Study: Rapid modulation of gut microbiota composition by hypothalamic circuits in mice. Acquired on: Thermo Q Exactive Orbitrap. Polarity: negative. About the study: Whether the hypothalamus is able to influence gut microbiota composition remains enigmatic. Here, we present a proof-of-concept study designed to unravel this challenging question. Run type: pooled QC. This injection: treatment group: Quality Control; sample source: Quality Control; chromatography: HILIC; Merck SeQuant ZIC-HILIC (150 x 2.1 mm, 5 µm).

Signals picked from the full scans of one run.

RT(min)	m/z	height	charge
5.81	182.998	2.5e5	-
5.81	229.006	1.7e5	-
5.81	189.005	1.7e5	-
5.81	90.981	1.6e5	-
5.81	512.229	1.1e5	-
5.81	183.005	1.0e5	-
5.86	286.003	3.4e5	-
5.86	515.268	3.1e5	-
5.86	128.070	1.3e5	-
5.86	182.976	6.9e4	-
5.86	271.902	2.9e4	-
5.86	211.036	1.6e4	-
5.91	232.977	5.1e4	-
5.91	92.011	3.1e4	-
5.91	122.977	1.8e4	-
5.97	147.031	5.9e5	-
5.97	240.036	6.0e4	-
5.97	187.942	4.6e4	-
5.97	244.986	4.0e4	-
5.97	138.972	3.5e4	-
5.97	116.930	2.8e4	-
6.02	169.052	4.5e5	-
6.02	189.859	4.0e5	-
6.02	66.010	3.3e5	-
6.02	231.932	3.2e5	-
6.02	245.984	2.9e5	-
6.02	99.010	2.0e5	-
6.02	197.809	1.9e5	-
6.02	195.812	1.8e5	-
6.02	238.021	1.7e5	-
6.02	229.083	1.3e5	-
6.02	255.822	1.3e5	-
6.02	214.880	1.2e5	-
6.02	119.036	1.2e5	-
6.02	257.819	1.1e5	-
6.02	508.221	9.4e4	-
6.02	100.005	9.1e4	-
6.02	158.848	8.5e4	-
6.02	72.993	7.9e4	-
6.02	84.010	7.8e4	-
